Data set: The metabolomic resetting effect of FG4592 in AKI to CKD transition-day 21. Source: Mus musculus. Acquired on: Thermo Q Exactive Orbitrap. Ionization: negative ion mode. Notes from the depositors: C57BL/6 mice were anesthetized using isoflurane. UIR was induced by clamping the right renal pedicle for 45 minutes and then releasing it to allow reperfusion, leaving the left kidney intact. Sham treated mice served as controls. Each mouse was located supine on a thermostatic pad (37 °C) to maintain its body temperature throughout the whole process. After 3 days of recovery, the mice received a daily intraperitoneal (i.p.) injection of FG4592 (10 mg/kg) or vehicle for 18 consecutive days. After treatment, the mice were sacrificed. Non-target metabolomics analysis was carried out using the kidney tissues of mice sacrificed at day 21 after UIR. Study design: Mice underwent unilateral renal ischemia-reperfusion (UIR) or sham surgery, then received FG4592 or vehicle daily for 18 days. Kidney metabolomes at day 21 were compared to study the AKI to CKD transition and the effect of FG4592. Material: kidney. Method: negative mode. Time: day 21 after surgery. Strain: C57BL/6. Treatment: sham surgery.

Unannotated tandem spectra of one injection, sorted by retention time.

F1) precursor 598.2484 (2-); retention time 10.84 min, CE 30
85.028 37%
95.012 8%
101.023 25%
113.023 100%
431.166 17%
488.220 20%
540.206 48%
540.706 30%
589.245 17%
598.248 14%
699.304 27%
700.308 16%
755.289 12%
779.362 15%
861.357 26%
959.442 26%
960.435 16%
977.443 19%

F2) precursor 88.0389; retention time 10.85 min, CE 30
53.934 1%
59.012 12%
71.012 7%
88.039 100%

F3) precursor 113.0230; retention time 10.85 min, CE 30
57.033 3%
68.994 100%
69.033 5%
85.003 6%
85.028 9%
113.023 5%

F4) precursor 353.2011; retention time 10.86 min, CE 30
51.039 1%
61.987 2%
77.912 1%
94.051 1%
94.979 6%
109.033 1%
113.095 1%
116.927 2%
165.141 1%
308.990 2%
353.201 100%

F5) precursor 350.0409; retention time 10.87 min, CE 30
61.987 100%
116.927 9%
165.100 2%
191.068 10%
314.897 2%

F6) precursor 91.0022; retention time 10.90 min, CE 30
80.652 100%

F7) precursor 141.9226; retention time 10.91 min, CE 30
99.924 100%
100.925 8%
109.933 8%
141.923 11%

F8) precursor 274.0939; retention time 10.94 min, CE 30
71.012 3%
89.023 100%
116.927 38%
117.927 22%
118.925 8%
177.902 15%
190.987 2%
202.072 2%
232.083 5%
238.778 2%
274.094 68%

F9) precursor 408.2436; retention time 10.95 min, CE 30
61.987 1%
117.034 1%
408.244 100%

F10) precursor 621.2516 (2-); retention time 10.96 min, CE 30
99.007 13%
113.023 100%
340.407 20%
471.162 15%
540.208 28%
540.708 51%
589.231 21%
589.744 16%
598.252 16%
699.309 17%
861.355 20%
941.421 15%
959.431 19%
1049.150 17%

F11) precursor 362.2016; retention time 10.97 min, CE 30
61.987 2%
108.933 1%
178.075 1%
226.986 1%
336.201 1%
362.202 100%

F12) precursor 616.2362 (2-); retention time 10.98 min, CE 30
92.673 2%
96.959 2%
102.399 2%
113.139 2%
133.053 3%
133.062 3%
133.173 3%
179.811 2%
199.601 2%
234.247 2%
353.036 2%
359.372 2%
451.963 2%
779.665 3%
794.498 3%
1197.505 100%
1198.509 63%
1199.501 13%

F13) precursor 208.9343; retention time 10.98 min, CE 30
59.012 3%
66.033 3%
76.968 79%
89.023 3%
94.979 70%
96.958 13%
163.060 3%
165.128 24%
172.958 3%
179.020 13%
181.072 3%
191.056 100%
192.057 5%

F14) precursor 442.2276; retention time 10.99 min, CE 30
61.987 2%
79.956 1%
96.959 2%
106.979 1%
124.006 1%
274.114 2%
332.119 2%
442.228 100%

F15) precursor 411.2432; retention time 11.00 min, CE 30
51.911 1%
61.987 6%
79.956 1%
94.979 4%
128.874 1%
293.688 1%
411.244 100%

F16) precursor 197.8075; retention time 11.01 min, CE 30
54.071 4%
61.987 4%
72.008 37%
75.926 4%
125.015 19%
134.864 18%
151.060 27%
160.841 27%
162.838 76%
178.894 22%
181.006 67%
197.808 100%

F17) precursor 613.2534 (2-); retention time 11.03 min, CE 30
95.818 5%
97.056 4%
116.927 6%
238.485 5%
259.994 5%
322.708 6%
568.624 6%
838.473 5%
1181.507 100%
1182.513 66%

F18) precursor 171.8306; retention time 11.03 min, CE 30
74.023 12%
83.048 4%
88.039 3%
99.924 21%
110.096 6%
112.866 3%
115.888 3%
115.919 40%
116.920 3%
127.075 7%
127.111 3%
128.071 3%
130.086 44%
134.864 99%
136.862 100%
144.044 11%
154.946 46%
171.831 58%

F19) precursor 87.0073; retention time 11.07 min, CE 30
59.012 12%
74.157 2%
87.007 100%

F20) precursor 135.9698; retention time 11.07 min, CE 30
65.013 2%
65.997 3%
80.963 7%
92.024 50%
92.049 7%
93.033 60%
93.044 15%
94.028 2%
99.924 13%
105.959 2%
107.048 1%
108.044 5%
109.003 26%
112.006 1%
135.970 100%

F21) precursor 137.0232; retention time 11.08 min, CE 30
65.997 5%
92.049 5%
93.033 100%
93.044 23%
94.028 10%
94.036 5%
99.924 9%
108.044 4%
109.003 47%
137.023 48%

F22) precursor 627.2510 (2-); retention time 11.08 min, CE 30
99.007 3%
113.023 29%
141.091 13%
219.138 4%
263.129 28%
416.163 4%
655.246 5%
671.276 10%
755.282 13%
833.330 30%
834.326 8%
931.351 34%
932.359 14%
1009.393 5%
1010.408 4%
1195.486 100%
1196.487 60%
1197.473 12%

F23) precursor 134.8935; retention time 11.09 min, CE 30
92.024 7%
99.924 1%
107.035 1%
134.894 100%

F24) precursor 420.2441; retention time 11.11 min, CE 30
60.007 1%
61.987 1%
74.997 1%
420.244 100%

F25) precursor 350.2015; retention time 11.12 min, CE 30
61.987 55%
89.075 1%
116.927 6%
191.068 5%
350.202 100%

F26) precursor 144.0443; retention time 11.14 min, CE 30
57.033 3%
71.012 2%
74.023 5%
83.049 5%
85.028 2%
99.044 5%
99.924 100%
100.039 3%
100.075 9%
100.925 19%
101.060 7%
101.923 23%
102.054 4%
115.919 31%
144.045 84%

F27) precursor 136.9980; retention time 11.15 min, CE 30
65.997 5%
80.964 6%
92.049 5%
93.033 100%
93.044 26%
94.028 9%
94.036 4%
99.924 10%
109.003 42%

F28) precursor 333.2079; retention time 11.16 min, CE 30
57.033 4%
93.034 5%
109.065 7%
111.080 4%
119.084 4%
127.075 99%
137.095 5%
149.097 8%
154.946 100%
155.071 32%
171.102 4%
172.958 19%
177.128 14%
188.121 4%
206.132 21%
280.253 4%
287.047 6%
333.207 8%

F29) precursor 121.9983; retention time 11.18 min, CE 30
61.987 17%
65.997 7%
66.033 3%
94.028 100%
94.979 9%
95.012 16%
121.999 6%

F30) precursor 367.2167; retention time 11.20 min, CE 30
61.987 5%
90.121 1%
94.979 6%
141.951 1%
367.217 100%

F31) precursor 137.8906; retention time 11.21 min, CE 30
65.997 6%
93.033 65%
93.044 16%
94.029 14%
94.036 7%
95.024 2%
99.924 7%
108.020 2%
109.003 31%
110.023 2%
111.007 2%
123.032 3%
137.891 100%

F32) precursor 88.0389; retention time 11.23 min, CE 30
55.049 1%
59.012 9%
59.992 1%
71.012 7%
88.039 100%

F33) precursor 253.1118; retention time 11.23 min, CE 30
96.959 15%
101.022 1%
108.999 1%
209.155 1%
253.112 100%

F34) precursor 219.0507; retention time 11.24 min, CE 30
52.006 12%
53.933 11%
78.994 13%
88.039 100%
88.043 17%
112.984 32%
130.892 13%
146.081 59%
154.946 31%
172.957 23%

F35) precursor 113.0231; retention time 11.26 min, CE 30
57.033 3%
68.994 100%
69.033 4%
85.003 5%
85.028 7%
113.023 5%

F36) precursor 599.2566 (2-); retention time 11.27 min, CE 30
85.028 37%
92.672 9%
95.012 11%
99.007 7%
101.023 27%
113.023 100%
431.166 18%
489.227 20%
540.204 41%
540.708 32%
699.309 31%
700.309 9%
755.279 10%
781.382 17%
861.362 32%
862.353 14%
961.445 26%
979.462 19%

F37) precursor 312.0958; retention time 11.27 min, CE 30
134.046 100%
188.803 4%
253.112 9%
281.953 6%
282.954 6%

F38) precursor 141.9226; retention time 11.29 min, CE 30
99.924 100%
100.924 6%
109.933 8%
141.923 12%

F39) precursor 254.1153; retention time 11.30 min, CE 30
79.956 4%
80.987 3%
96.959 83%
106.113 3%
209.069 5%
254.115 100%

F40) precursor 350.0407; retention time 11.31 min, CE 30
61.987 100%
116.927 6%

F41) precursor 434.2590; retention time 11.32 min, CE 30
61.987 1%
77.980 1%
84.907 1%
103.121 1%
137.145 1%
169.185 1%
358.309 1%
367.217 2%
397.747 1%
434.259 100%

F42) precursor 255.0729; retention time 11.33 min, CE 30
60.954 20%
187.912 24%
219.845 100%

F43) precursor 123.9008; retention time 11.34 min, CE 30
66.033 15%
80.049 6%
82.028 7%
94.028 100%
94.979 6%
95.012 12%
95.032 3%
96.044 23%
122.024 7%
123.901 84%

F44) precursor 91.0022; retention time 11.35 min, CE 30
52.455 81%
59.218 87%
70.849 83%
78.467 100%

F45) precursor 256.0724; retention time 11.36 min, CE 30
59.012 11%
72.987 9%
81.869 10%
98.954 100%
116.927 79%
219.845 67%

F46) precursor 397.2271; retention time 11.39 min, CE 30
94.979 5%
117.145 1%
203.989 1%
214.247 1%
223.102 2%
372.062 1%
394.769 1%
397.227 100%

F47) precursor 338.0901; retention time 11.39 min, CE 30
61.987 10%
96.959 3%
253.112 100%
254.115 8%

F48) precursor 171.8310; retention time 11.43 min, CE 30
74.023 5%
99.924 15%
101.059 3%
103.038 3%
110.096 4%
111.080 4%
115.920 37%
127.075 10%
128.070 3%
128.107 4%
130.086 26%
134.864 89%
136.862 100%
144.044 6%
145.014 3%
154.946 25%
167.929 2%
171.831 64%

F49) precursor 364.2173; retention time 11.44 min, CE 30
61.987 1%
88.081 1%
124.006 1%
245.900 1%
364.218 100%

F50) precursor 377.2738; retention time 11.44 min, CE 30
64.018 46%
79.099 45%
99.972 51%
100.907 45%
116.927 100%
210.177 46%
235.011 47%
292.142 49%
356.324 51%
373.740 53%

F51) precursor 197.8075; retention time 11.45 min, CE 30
50.921 2%
72.007 14%
73.912 2%
78.958 3%
116.927 5%
125.015 13%
130.991 4%
134.864 5%
137.015 3%
151.060 20%
154.086 3%
160.841 36%
162.838 87%
167.084 3%
178.892 25%
181.005 51%
182.022 4%
197.808 100%

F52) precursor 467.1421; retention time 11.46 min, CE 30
80.963 8%
100.933 2%
115.919 32%
116.927 35%
122.974 5%
142.943 100%
143.943 5%
206.906 32%
349.205 2%
365.203 3%
367.159 6%

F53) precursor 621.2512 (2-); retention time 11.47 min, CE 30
92.675 8%
101.023 8%
113.023 48%
203.144 16%
247.134 22%
479.212 16%
501.211 7%
589.243 100%
589.744 68%
590.246 14%
797.379 9%
931.342 16%
959.432 17%
977.446 7%
978.453 8%
1197.504 80%
1198.495 38%
1199.507 21%

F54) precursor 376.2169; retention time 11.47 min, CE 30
55.077 1%
116.927 1%
376.217 100%

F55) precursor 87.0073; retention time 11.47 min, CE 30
59.012 6%
59.984 3%
87.007 100%

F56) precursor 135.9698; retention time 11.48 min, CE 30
65.997 4%
80.963 10%
92.024 67%
92.049 15%
93.033 90%
93.044 21%
94.028 3%
99.924 13%
105.959 3%
108.044 11%
109.003 26%
135.970 100%

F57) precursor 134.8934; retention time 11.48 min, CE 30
92.024 10%
99.924 1%
107.035 1%
134.894 100%

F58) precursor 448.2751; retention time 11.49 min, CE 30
61.987 2%
96.959 1%
102.115 1%
183.031 1%
248.259 1%
269.035 9%
270.036 4%
271.034 1%
354.229 1%
367.216 14%
368.221 8%
369.217 1%
448.275 100%

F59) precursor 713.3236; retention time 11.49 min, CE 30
51.419 1%
55.964 1%
56.702 2%
57.492 1%
60.365 1%
69.819 1%
76.587 1%
79.261 4%
89.449 2%
104.643 2%
110.544 2%
136.970 2%
151.438 2%
713.324 100%

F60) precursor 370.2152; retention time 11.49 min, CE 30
81.951 3%
94.979 8%
96.975 14%
96.983 3%
370.218 100%

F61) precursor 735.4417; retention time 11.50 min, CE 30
367.217 100%
368.220 7%

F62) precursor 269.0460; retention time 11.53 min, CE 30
59.012 1%
269.046 100%

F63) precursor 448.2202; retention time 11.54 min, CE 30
61.987 100%
75.007 8%
85.028 4%
113.023 2%
269.034 8%
385.224 12%

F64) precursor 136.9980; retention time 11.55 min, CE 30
65.997 6%
92.049 4%
93.033 100%
93.044 25%
94.028 10%
99.924 11%
109.003 51%

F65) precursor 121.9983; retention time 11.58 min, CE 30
61.987 12%
65.997 12%
66.033 7%
94.028 100%
94.979 3%
95.012 18%
95.032 3%
121.998 9%

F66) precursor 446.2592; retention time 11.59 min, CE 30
60.013 1%
61.047 1%
75.108 1%
79.956 5%
143.986 1%
146.130 1%
233.072 1%
234.080 2%
265.065 2%
269.034 12%
353.920 1%
446.259 100%

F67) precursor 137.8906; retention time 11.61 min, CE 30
65.997 6%
92.012 2%
93.033 56%
93.044 13%
94.029 12%
94.036 7%
95.023 5%
99.924 8%
109.003 34%
110.023 2%
111.019 2%
137.891 100%

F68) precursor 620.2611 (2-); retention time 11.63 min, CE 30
96.959 3%
101.023 3%
113.023 12%
131.286 4%
471.219 4%
581.245 24%
581.747 15%
582.246 4%
781.382 6%
943.441 5%
961.452 8%
962.452 4%
1021.470 4%
1137.517 7%
1138.521 5%
1181.509 100%
1182.512 64%
1183.514 12%

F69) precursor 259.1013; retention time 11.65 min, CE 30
96.959 100%
259.102 17%

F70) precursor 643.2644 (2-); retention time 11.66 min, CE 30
113.023 13%
131.285 4%
471.216 6%
480.222 7%
581.246 24%
581.747 14%
781.385 3%
943.436 4%
961.451 8%
962.451 4%
1137.520 4%
1138.521 3%
1181.510 100%
1182.512 61%
1183.513 15%
1241.530 32%
1242.530 22%
1243.532 6%

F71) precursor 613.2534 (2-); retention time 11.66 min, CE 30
92.575 5%
92.674 10%
130.543 6%
159.747 6%
161.273 5%
181.820 6%
288.535 7%
339.729 5%
347.739 6%
773.671 6%
911.833 7%
1181.505 100%
1182.511 65%
1183.506 10%

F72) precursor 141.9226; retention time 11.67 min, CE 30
99.925 100%
100.925 7%
109.933 8%
141.923 11%

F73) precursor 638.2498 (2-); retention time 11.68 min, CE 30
92.673 3%
137.943 2%
137.955 5%
1181.508 40%
1182.515 22%
1183.515 6%
1241.530 100%
1242.533 52%
1243.531 17%

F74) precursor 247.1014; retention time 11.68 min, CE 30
87.951 3%
96.959 100%
108.956 2%
218.861 3%
247.100 23%
